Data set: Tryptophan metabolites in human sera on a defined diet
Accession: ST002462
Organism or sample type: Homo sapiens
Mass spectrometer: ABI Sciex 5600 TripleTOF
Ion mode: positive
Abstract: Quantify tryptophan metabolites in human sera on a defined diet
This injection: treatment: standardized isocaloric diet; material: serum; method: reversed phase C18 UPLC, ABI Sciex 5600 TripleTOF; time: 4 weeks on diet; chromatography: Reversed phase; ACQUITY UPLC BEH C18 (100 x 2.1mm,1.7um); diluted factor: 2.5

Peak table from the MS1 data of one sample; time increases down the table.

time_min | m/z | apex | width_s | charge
12.46 | 333.205 | 1.8e2 | 18 | -
12.46 | 155.120 | 1.7e2 | 30 | -
12.46 | 181.140 | 1.5e2 | 32 | -
12.46 | 135.128 | 1.5e2 | 14 | -
12.46 | 172.149 | 1.3e2 | 21 | -
12.46 | 177.181 | 1.1e2 | 23 | -
12.46 | 163.163 | 1.0e2 | 28 | -
12.46 | 237.135 | 1.0e2 | 28 | -
12.46 | 263.155 | 8.5e1 | 23 | -
12.50 | 201.184 | 2.2e2 | 12 | -
12.50 | 225.208 | 2.2e2 | 9 | -
12.50 | 207.194 | 1.9e2 | 9 | -
12.50 | 345.244 | 1.6e2 | 18 | -
12.50 | 411.816 | 1.4e2 | 16 | -
12.50 | 263.191 | 1.0e2 | 11 | -
12.50 | 181.104 | 8.0e1 | 14 | -
12.54 | 330.241 | 7.7e1 | 11 | -
12.57 | 203.199 | 5.9e2 | 11 | -
12.57 | 267.224 | 2.1e2 | 16 | -
12.57 | 373.230 | 2.0e2 | 37 | -
12.57 | 395.249 | 1.3e2 | 23 | -
12.57 | 395.373 | 1.3e2 | 48 | -
12.65 | 269.276 | 3.6e2 | 39 | -
12.65 | 209.174 | 2.9e2 | 16 | -
12.65 | 393.267 | 1.5e2 | 21 | -
12.65 | 221.140 | 1.4e2 | 46 | -
12.65 | 335.220 | 1.4e2 | 25 | -
12.65 | 293.167 | 9.3e1 | 18 | -
12.65 | 327.116 | 9.1e1 | 23 | -
12.65 | 167.123 | 9.0e1 | 14 | -
12.65 | 465.301 | 6.9e1 | 16 | -
12.69 | 263.189 | 1.9e2 | 28 | -
12.69 | 481.294 | 1.2e2 | 21 | -
12.69 | 363.220 | 1.0e2 | 21 | -
12.73 | 352.284 | 5.4e2 | 23 | -
12.73 | 348.253 | 2.8e2 | 11 | -
12.73 | 381.318 | 1.6e2 | 25 | -
12.73 | 380.320 | 1.6e2 | 28 | -
12.73 | 330.297 | 1.5e2 | 14 | -
12.73 | 436.394 | 1.2e2 | 18 | -
12.73 | 233.250 | 1.1e2 | 30 | -
12.77 | 380.287 | 1.5e2 | 18 | -
12.77 | 270.278 | 1.5e2 | 21 | -
12.80 | 423.326 | 3.8e2 | 18 | -
12.80 | 386.372 | 3.1e2 | 18 | -
12.80 | 352.257 | 2.0e2 | 23 | -
12.80 | 279.223 | 9.4e1 | 28 | -
12.84 | 98.969 | 3.6e2 | 25 | -
12.84 | 271.219 | 2.2e2 | 18 | -
12.84 | 169.101 | 1.6e2 | 18 | -
12.84 | 158.168 | 1.5e2 | 18 | -
12.84 | 183.120 | 1.0e2 | 18 | -
12.88 | 279.262 | 4.0e2 | 23 | -
12.88 | 395.343 | 4.0e2 | 16 | -
12.88 | 343.826 | 3.2e2 | 41 | -
12.88 | 374.273 | 2.8e2 | 23 | -
12.88 | 69.049 | 2.0e2 | 94 | -
12.88 | 103.964 | 1.1e2 | 23 | -
12.88 | 97.961 | 1.1e2 | 30 | -
12.88 | 321.240 | 9.3e1 | 48 | -
12.92 | 124.097 | 5.8e2 | 30 | -
12.92 | 150.143 | 5.7e2 | 11 | -
12.92 | 361.309 | 5.6e2 | 21 | -
12.92 | 236.192 | 5.2e2 | 25 | -
12.92 | 124.975 | 5.0e2 | 14 | -
12.92 | 130.062 | 4.8e2 | 9 | -
12.92 | 349.227 | 4.7e2 | 46 | -
12.92 | 319.225 | 4.5e2 | 12 | -
12.92 | 179.158 | 4.5e2 | 11 | -
12.92 | 108.089 | 4.5e2 | 25 | -
12.92 | 136.123 | 4.4e2 | 16 | -
12.92 | 497.400 | 3.8e2 | 32 | -
12.92 | 445.417 | 3.6e2 | 12 | -
12.92 | 393.339 | 3.3e2 | 51 | -
12.92 | 126.972 | 3.3e2 | 14 | -
12.92 | 338.204 | 3.1e2 | 14 | -
12.92 | 337.238 | 3.1e2 | 21 | -
12.92 | 147.130 | 3.1e2 | 16 | -
12.92 | 118.096 | 3.0e2 | 14 | -
12.92 | 199.116 | 3.0e2 | 28 | -
12.92 | 194.135 | 2.9e2 | 16 | -
12.92 | 189.183 | 2.9e2 | 9 | -
12.92 | 366.266 | 2.9e2 | 34 | -
12.92 | 282.310 | 2.8e2 | 18 | -
12.92 | 55.011 | 2.8e2 | 23 | -
12.92 | 123.091 | 2.8e2 | 7 | -
12.92 | 396.287 | 2.5e2 | 14 | -
12.92 | 139.123 | 2.5e2 | 25 | -
12.92 | 175.164 | 2.2e2 | 18 | -
12.92 | 479.353 | 1.8e2 | 16 | -
12.92 | 391.256 | 1.7e2 | 14 | -
12.92 | 95.093 | 1.7e2 | 39 | -
12.92 | 90.513 | 1.6e2 | 12 | -
12.92 | 53.847 | 1.5e2 | 16 | -
12.96 | 269.204 | 3.7e2 | 25 | -
12.96 | 351.320 | 2.8e2 | 16 | -
12.96 | 165.106 | 1.8e2 | 53 | -
12.96 | 81.076 | 1.3e2 | 30 | -
12.96 | 213.131 | 1.3e2 | 28 | -
12.96 | 197.174 | 1.0e2 | 41 | -
12.96 | 121.111 | 9.4e1 | 16 | -
13.00 | 251.225 | 3.7e2 | 21 | -
13.00 | 276.262 | 3.6e2 | 21 | -
13.00 | 455.315 | 2.9e2 | 16 | -
13.00 | 307.186 | 2.2e2 | 44 | -
13.00 | 123.127 | 2.1e2 | 16 | -
13.00 | 339.198 | 1.9e2 | 18 | -
13.00 | 199.112 | 1.9e2 | 18 | -
13.00 | 404.833 | 1.8e2 | 30 | -
13.00 | 367.346 | 1.6e2 | 21 | -
13.00 | 306.237 | 1.6e2 | 14 | -
13.03 | 163.127 | 5.4e2 | 18 | -
13.03 | 465.299 | 4.9e2 | 7 | -
13.03 | 135.129 | 2.6e2 | 18 | -
13.03 | 385.878 | 1.9e2 | 41 | -
13.03 | 329.266 | 1.7e2 | 37 | -
13.03 | 272.286 | 1.5e2 | 18 | -
13.03 | 413.827 | 1.3e2 | 41 | -
13.03 | 309.166 | 1.3e2 | 14 | -
13.03 | 407.798 | 1.3e2 | 23 | -
13.03 | 97.108 | 1.2e2 | 23 | -
13.03 | 153.105 | 1.2e2 | 28 | -
13.07 | 308.252 | 2.0e2 | 34 | -
13.07 | 363.256 | 1.6e2 | 34 | -
13.07 | 377.273 | 1.3e2 | 28 | -
13.11 | 335.258 | 3.3e2 | 16 | -
13.11 | 356.334 | 2.6e2 | 74 | -
13.11 | 392.387 | 2.5e2 | 39 | -
13.11 | 251.227 | 2.4e2 | 30 | -
13.11 | 365.269 | 2.2e2 | 12 | -
13.11 | 350.333 | 2.2e2 | 62 | -
13.11 | 416.320 | 1.7e2 | 16 | -
13.11 | 409.268 | 1.5e2 | 14 | -
13.11 | 107.094 | 8.7e1 | 23 | -
13.11 | 227.151 | 8.4e1 | 18 | -
13.15 | 227.223 | 2.9e2 | 11 | -
13.15 | 153.141 | 2.6e2 | 28 | -
13.15 | 451.430 | 2.4e2 | 28 | -
13.15 | 362.310 | 2.0e2 | 25 | -
13.15 | 414.819 | 1.5e2 | 14 | -
13.15 | 381.394 | 1.2e2 | 21 | -
13.15 | 283.294 | 1.1e2 | 28 | -
13.15 | 241.278 | 1.1e2 | 41 | -
13.19 | 423.282 | 4.5e2 | 28 | -
13.19 | 285.234 | 4.4e2 | 7 | -
13.19 | 466.866 | 3.2e2 | 14 | 2
13.19 | 379.293 | 3.0e2 | 16 | -
13.19 | 400.316 | 2.6e2 | 78 | -
13.19 | 447.830 | 2.3e2 | 14 | -
13.19 | 334.348 | 1.9e2 | 12 | -
13.19 | 390.817 | 1.6e2 | 32 | -
13.19 | 359.336 | 1.4e2 | 21 | -
13.19 | 355.147 | 1.2e2 | 18 | -
13.19 | 366.348 | 1.1e2 | 23 | -
13.19 | 393.306 | 9.5e1 | 16 | -
13.23 | 359.263 | 4.6e2 | 11 | -
13.23 | 337.205 | 3.5e2 | 67 | -
13.23 | 400.817 | 2.8e2 | 23 | -
13.23 | 254.275 | 2.5e2 | 25 | -
13.23 | 409.802 | 2.4e2 | 37 | -
13.26 | 363.290 | 3.8e2 | 14 | -
13.26 | 213.169 | 3.6e2 | 11 | -
13.26 | 371.861 | 3.3e2 | 69 | -
13.26 | 422.832 | 3.2e2 | 18 | -
13.26 | 425.815 | 2.8e2 | 14 | -
13.26 | 351.217 | 2.4e2 | 28 | -
13.26 | 265.205 | 2.4e2 | 62 | -
13.26 | 407.295 | 2.0e2 | 23 | -
13.26 | 384.870 | 1.8e2 | 69 | -
13.26 | 419.294 | 1.7e2 | 16 | -
13.30 | 449.412 | 2.5e2 | 32 | -
13.30 | 436.393 | 1.6e2 | 46 | -
13.30 | 271.216 | 1.6e2 | 18 | -
13.34 | 243.236 | 5.4e2 | 16 | -
13.34 | 221.176 | 3.9e2 | 14 | -
13.34 | 281.278 | 3.2e2 | 32 | -
13.34 | 299.328 | 2.3e2 | 16 | -
13.34 | 255.222 | 1.7e2 | 32 | -
13.34 | 397.879 | 1.3e2 | 32 | -
13.34 | 177.181 | 1.3e2 | 25 | -
13.34 | 301.176 | 1.3e2 | 28 | -
13.38 | 385.378 | 5.5e2 | 44 | -
13.38 | 398.262 | 4.9e2 | 14 | -
13.38 | 447.400 | 4.6e2 | 16 | -
13.38 | 419.361 | 4.0e2 | 21 | -
13.38 | 307.222 | 3.0e2 | 34 | -
13.38 | 261.175 | 3.0e2 | 39 | -
13.38 | 445.380 | 2.9e2 | 9 | -
13.38 | 469.414 | 2.3e2 | 14 | -
13.38 | 259.195 | 2.1e2 | 30 | -
13.38 | 433.419 | 2.0e2 | 14 | -
13.38 | 432.441 | 1.9e2 | 28 | -
13.38 | 455.426 | 1.7e2 | 34 | -
13.38 | 411.386 | 1.5e2 | 14 | -
13.38 | 291.225 | 1.4e2 | 25 | -
13.42 | 383.352 | 4.9e2 | 25 | -
13.42 | 477.349 | 4.3e2 | 14 | -
13.42 | 298.306 | 3.8e2 | 12 | -
13.42 | 391.380 | 2.8e2 | 39 | -
13.42 | 323.256 | 1.8e2 | 41 | -
